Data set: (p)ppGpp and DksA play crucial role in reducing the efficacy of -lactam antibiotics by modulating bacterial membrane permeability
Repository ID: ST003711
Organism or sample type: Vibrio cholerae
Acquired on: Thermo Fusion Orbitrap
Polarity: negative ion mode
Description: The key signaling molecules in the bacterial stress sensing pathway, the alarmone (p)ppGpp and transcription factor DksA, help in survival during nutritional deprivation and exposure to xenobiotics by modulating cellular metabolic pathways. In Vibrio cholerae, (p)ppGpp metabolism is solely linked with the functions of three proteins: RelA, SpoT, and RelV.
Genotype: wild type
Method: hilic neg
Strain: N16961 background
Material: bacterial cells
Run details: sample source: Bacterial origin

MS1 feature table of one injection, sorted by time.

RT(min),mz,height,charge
19.52,109.041,4.4e4,-
19.52,97.041,1.9e4,-
19.52,92.025,1.4e4,-
19.52,107.025,1.2e4,-
19.52,136.051,1.2e4,-
19.52,244.961,9.7e3,-
19.52,82.030,7.7e3,-
19.52,151.051,6.8e3,-
19.52,124.004,5.1e3,-
19.55,220.971,4.4e4,-
19.55,352.213,3.4e4,1
19.55,234.150,2.7e4,-
19.55,328.169,2.3e4,-
19.55,125.035,1.7e4,-
19.55,95.025,1.5e4,-
19.55,122.036,1.3e4,-
19.55,108.020,1.1e4,-
19.55,330.166,8.5e3,-
19.55,202.960,8.4e3,-
19.55,235.122,8.3e3,-
19.55,221.155,7.7e3,-
19.55,121.041,7.2e3,-
19.55,180.088,6.3e3,-
19.55,138.031,5.5e3,-
19.55,115.051,5.3e3,-
19.55,127.051,5.3e3,-
19.55,143.978,5.2e3,-
19.58,311.296,1.5e4,-
19.58,337.311,1.2e4,-
19.58,157.052,1.1e4,-
19.58,194.906,1.0e4,-
19.58,164.072,8.3e3,-
19.58,105.046,7.5e3,-
19.58,72.009,6.4e3,-
19.61,172.958,3.5e4,-
19.61,91.030,2.7e4,-
19.61,467.244,1.9e4,-
19.61,222.968,1.8e4,-
19.61,171.068,1.3e4,-
19.61,228.005,1.3e4,-
19.61,172.063,1.2e4,-
19.61,118.041,1.2e4,-
19.61,134.036,1.0e4,-
19.61,148.051,1.0e4,-
19.61,148.026,9.0e3,-
19.61,212.989,8.7e3,-
19.61,123.056,8.2e3,-
19.61,436.871,7.6e3,-
19.61,666.060,6.6e3,-
19.61,206.155,6.1e3,-
19.61,167.119,5.2e3,-
19.64,156.001,1.0e4,-
19.64,130.041,9.7e3,-
19.64,125.900,8.5e3,-
19.64,178.062,6.2e3,-
19.64,372.831,5.2e3,-
19.67,380.890,1.2e4,-
19.67,125.899,8.3e3,-
19.67,348.925,7.9e3,-
19.67,114.936,6.6e3,-
19.67,420.965,6.6e3,-
19.67,118.952,6.5e3,-
19.67,344.931,5.4e3,-
19.67,336.888,5.2e3,-
19.70,123.902,2.1e4,-
19.70,132.057,1.5e4,-
19.70,110.036,8.8e3,-
19.70,124.051,8.4e3,-
19.70,414.359,8.2e3,-
19.70,154.947,7.1e3,-
19.70,440.911,6.8e3,-
19.70,372.989,6.1e3,-
19.70,150.067,5.7e3,-
19.70,175.062,5.7e3,-
19.70,416.848,5.5e3,-
19.70,94.030,5.5e3,-
19.70,374.986,5.3e3,-
19.73,120.057,8.2e3,-
19.73,324.982,5.3e3,-
19.76,136.892,2.9e4,-
19.76,196.994,1.7e4,-
19.76,180.840,8.3e3,-
19.76,688.493,7.9e3,1
19.76,298.881,5.4e3,-
19.79,459.327,1.7e4,1
19.79,394.859,1.3e4,-
19.79,334.896,1.2e4,-
19.79,254.891,8.0e3,-
19.79,444.823,6.5e3,-
19.79,298.156,5.4e3,-
19.79,280.938,5.4e3,-
19.79,404.952,5.0e3,-
19.82,360.823,1.1e4,-
19.85,144.111,3.9e4,-
19.85,408.828,9.6e3,-
19.85,164.021,9.4e3,-
19.85,646.793,5.7e3,-
19.85,378.886,5.2e3,-
19.88,272.856,1.9e4,-
19.88,409.312,5.7e3,-
19.91,370.815,1.7e4,-
19.91,540.746,8.0e3,-
19.91,232.925,5.0e3,-
19.94,318.864,1.0e4,-
19.94,252.979,7.0e3,-
19.94,352.868,6.0e3,-
19.97,158.970,4.6e4,-
19.97,236.919,1.6e4,-
19.97,189.089,6.7e3,-
19.97,522.779,6.3e3,-
19.97,566.770,5.3e3,-
19.97,544.741,5.2e3,-
20.00,171.068,6.7e3,-
20.03,78.919,6.2e3,-
20.03,568.767,5.1e3,-
20.06,252.893,3.1e4,-
20.06,326.825,2.4e4,-
20.06,506.748,1.0e4,-
20.06,432.815,8.7e3,-
20.06,392.797,8.5e3,-
20.06,490.774,7.8e3,-
20.06,432.873,6.1e3,-
20.09,378.228,8.6e3,-
20.09,312.849,8.3e3,-
20.09,468.792,7.4e3,-
20.09,137.892,5.0e3,-
20.12,296.882,2.1e4,-
20.12,350.870,1.5e4,-
20.12,362.820,9.7e3,-
20.12,336.837,8.2e3,-
20.12,416.841,7.1e3,-
20.12,530.793,5.2e3,-
20.14,396.839,6.9e3,-
20.14,544.722,6.6e3,-
20.14,550.814,6.0e3,-
20.14,394.795,6.0e3,-
20.14,132.900,5.8e3,-
20.14,74.962,5.7e3,-
20.17,116.972,4.7e4,-
20.17,94.980,1.7e4,-
20.17,428.792,9.8e3,-
20.17,604.725,6.4e3,-
20.17,157.052,6.3e3,-
20.20,135.895,1.2e4,-
20.20,220.887,1.1e4,-
20.20,117.955,8.5e3,-
20.20,458.800,8.1e3,-
20.20,410.826,6.0e3,-
20.20,336.818,5.8e3,-
20.23,410.769,7.6e3,-
20.26,158.970,5.1e4,-
20.26,334.838,1.8e4,-
20.26,310.851,1.6e4,-
20.26,116.959,1.4e4,-
20.26,424.802,1.4e4,-
20.26,460.797,7.2e3,-
20.26,402.749,6.5e3,-
20.26,426.801,5.8e3,-
20.29,360.312,5.4e4,1
20.29,160.949,2.2e4,-
20.29,346.297,1.2e4,-
20.29,506.805,7.4e3,-
20.29,588.751,5.7e3,-
20.32,328.817,1.5e4,-
20.32,408.771,1.4e4,-
20.32,372.813,1.0e4,-
20.32,542.743,9.2e3,-
20.32,444.748,6.7e3,-
20.32,508.746,6.2e3,-
20.32,566.704,5.9e3,-
20.32,298.862,5.0e3,-
20.35,80.917,6.9e3,-
20.35,386.781,6.4e3,-
20.41,328.823,1.4e4,-
20.41,482.761,8.0e3,-
20.41,466.730,6.9e3,-
20.44,270.859,4.0e4,-
20.44,139.023,2.5e4,-
20.44,159.965,1.9e4,-
20.44,330.815,1.4e4,-
20.44,526.769,7.3e3,-
20.44,468.727,6.8e3,-
20.44,108.021,5.1e3,-
20.47,228.848,3.0e4,-
20.47,444.766,1.5e4,-
20.47,230.845,1.2e4,-
20.47,212.957,8.8e3,-
20.47,580.681,5.0e3,-
20.50,236.861,3.4e4,-
20.50,272.838,1.7e4,-
20.50,558.634,6.0e3,-
20.50,582.735,5.7e3,-
20.53,482.704,8.4e3,-
20.56,344.791,2.8e4,-
20.56,294.820,9.1e3,-
20.56,238.859,8.5e3,-
20.56,386.724,6.6e3,-
20.56,582.678,6.5e3,-
20.56,362.737,5.9e3,-
20.56,564.707,5.5e3,-
20.59,346.789,2.5e4,-
20.59,250.809,9.4e3,-
20.59,516.701,8.0e3,-
20.59,534.646,5.7e3,-
20.59,476.688,5.6e3,-
20.62,114.980,4.6e4,-
20.62,484.701,9.2e3,-
20.62,518.698,8.2e3,-
20.62,460.714,8.0e3,-
20.62,92.933,7.4e3,-
20.62,214.871,5.5e3,-
20.65,169.877,1.1e4,-
20.65,312.791,9.0e3,-
20.65,320.804,7.5e3,-
20.65,542.660,7.0e3,-
20.65,498.735,6.4e3,-
20.68,98.967,5.1e4,-
20.68,442.768,1.5e4,-
20.68,136.923,1.3e4,-
20.68,402.756,9.9e3,-
20.68,384.784,8.5e3,-
20.71,384.727,7.2e3,-
20.71,308.768,6.6e3,-
20.71,474.691,5.5e3,-
20.74,134.926,4.1e4,-
20.74,348.786,8.7e3,-
20.77,310.794,1.6e4,-
20.77,212.874,1.6e4,-
20.77,520.678,7.9e3,-
20.77,446.763,6.8e3,-
20.77,406.745,6.5e3,-
20.77,444.682,5.3e3,-
20.77,500.728,5.1e3,-
20.77,590.634,5.0e3,-
20.79,248.811,3.0e4,-
20.79,426.794,1.0e4,-
20.79,274.836,8.5e3,-
20.79,496.651,7.9e3,-
20.79,504.722,6.1e3,-
20.79,380.709,5.3e3,-
20.79,616.675,5.0e3,-
20.82,404.747,1.1e4,-
20.82,288.804,8.3e3,-
20.82,560.631,5.1e3,-
20.85,246.814,4.2e4,-
20.85,304.778,1.3e4,-
20.85,348.768,1.2e4,-
20.85,402.750,7.3e3,-
20.85,520.696,6.0e3,-
20.85,360.739,5.6e3,-
20.85,518.615,5.2e3,-
20.85,136.941,5.2e3,-
20.88,120.057,5.8e3,-
20.88,418.781,5.4e3,-
20.91,161.945,1.6e4,-
20.91,232.837,1.3e4,-
20.91,418.724,1.3e4,-
20.91,400.758,1.2e4,-
20.91,436.753,9.4e3,-
20.91,496.633,8.0e3,-
20.91,134.036,5.1e3,-
20.94,320.747,2.6e4,-
20.94,420.721,1.8e4,-
20.94,230.840,1.8e4,-
20.94,422.719,1.2e4,-
20.94,434.755,6.6e3,-
20.94,592.631,5.4e3,-
20.97,108.021,7.6e3,-
20.97,460.797,5.5e3,-
20.97,550.619,5.2e3,-
21.00,302.781,1.7e4,-
21.00,420.779,7.2e3,-
21.00,452.644,5.9e3,-
21.00,394.737,5.6e3,-
21.00,692.522,5.6e3,-
21.00,306.776,5.1e3,-
21.03,322.744,3.2e4,-
21.03,286.807,1.0e4,-
21.03,178.842,7.1e3,-
21.03,480.677,6.7e3,-
21.06,134.895,5.4e4,-
21.06,346.771,1.3e4,-
21.06,378.711,1.0e4,-
21.06,382.700,7.9e3,-
21.06,502.724,7.8e3,-
21.06,460.657,6.2e3,-
21.06,534.589,5.6e3,-
21.06,450.646,5.6e3,-
21.09,574.663,7.2e3,-
21.09,532.649,5.0e3,-
21.12,240.798,2.2e4,-
21.12,494.654,1.3e4,-
21.12,492.657,8.2e3,-
21.12,458.716,6.1e3,-
21.12,346.846,5.3e3,-
21.12,86.025,5.1e3,-
21.15,304.773,1.5e4,-
21.15,394.679,1.3e4,-
21.15,376.713,9.6e3,-
21.15,169.877,7.3e3,-
21.15,298.157,5.5e3,-
21.18,396.677,1.8e4,-
21.18,206.879,5.8e3,-
21.18,418.781,5.5e3,-
21.21,306.770,1.6e4,-
21.21,324.742,1.5e4,-
21.21,668.478,6.1e3,-
21.24,452.644,6.5e3,-
21.24,123.056,6.1e3,-
21.24,151.040,5.1e3,-
21.27,90.936,1.7e4,-
21.27,338.775,1.1e4,-
21.27,242.796,1.0e4,-
21.27,396.734,8.2e3,-
21.27,568.586,7.8e3,-
21.27,554.610,7.4e3,-
21.27,340.773,7.0e3,-
21.27,466.591,6.1e3,-
21.27,285.271,6.0e3,-
21.30,398.674,1.5e4,-
21.30,134.866,5.3e3,-
21.30,648.494,5.1e3,-
21.30,656.545,5.1e3,-
21.33,398.731,6.2e3,-
21.33,436.669,5.9e3,-
21.33,498.649,5.4e3,-
21.33,124.001,5.0e3,-
21.36,400.672,5.1e3,-
21.39,544.542,1.1e4,-
21.39,468.612,9.8e3,-
21.39,646.497,6.4e3,-
21.42,594.628,6.4e3,-
21.44,127.001,4.7e4,-
21.44,298.757,1.7e4,-
21.44,528.568,8.5e3,-
21.44,134.944,6.2e3,-
21.44,232.925,5.3e3,-
21.47,454.635,1.2e4,-
21.47,380.703,9.9e3,-
21.47,544.600,6.7e3,-
21.47,664.455,6.1e3,-
21.47,252.979,5.3e3,-
21.47,566.589,5.1e3,-
21.47,125.035,5.1e3,-
21.50,280.888,8.9e3,-
21.50,570.584,8.6e3,-
21.50,478.680,8.4e3,-
21.50,542.545,5.1e3,-
21.53,572.581,8.3e3,-
21.56,464.594,1.3e4,-
21.56,618.475,7.7e3,-
21.56,154.947,5.7e3,-
21.56,172.063,5.7e3,-
21.56,470.667,5.3e3,-
21.59,719.488,1.4e4,1
21.59,142.051,5.8e3,-
21.59,326.111,5.2e3,-
21.62,472.607,1.6e4,-
21.65,658.466,7.3e3,-
21.65,378.705,6.5e3,-
21.65,646.497,5.6e3,-
21.65,468.248,5.5e3,-
21.68,548.537,7.6e3,-
21.68,318.726,7.4e3,-
21.68,466.592,7.0e3,-
21.68,108.021,6.5e3,-
21.68,416.848,6.1e3,-
21.68,286.912,5.8e3,-
21.68,194.906,5.0e3,-
21.68,410.222,5.0e3,-
21.71,460.599,6.8e3,-
21.71,826.297,5.4e3,-
21.74,132.954,5.0e3,-
21.77,470.609,2.1e4,-
21.77,604.498,1.1e4,-
21.77,552.613,9.2e3,-
21.77,534.531,6.9e3,-
21.77,452.638,6.4e3,-
21.77,296.919,6.0e3,-
21.77,578.556,5.7e3,-
21.80,530.565,1.1e4,-
21.80,256.843,7.9e3,-
21.80,154.037,5.4e3,-
21.83,450.617,5.5e3,-
21.83,257.240,5.1e3,-
21.86,474.604,8.9e3,-
21.86,354.820,8.5e3,-
21.86,193.816,7.5e3,-
21.86,588.525,5.2e3,-
21.89,162.839,3.6e4,-
21.89,532.563,5.7e3,-
21.92,598.481,5.6e3,-
21.95,176.843,5.1e3,-
21.98,606.496,7.8e3,-
21.98,169.877,5.8e3,-
21.98,332.773,5.3e3,-
21.98,376.684,5.0e3,-
22.01,118.931,5.0e4,-
22.01,622.469,7.3e3,-
22.01,674.439,6.1e3,-
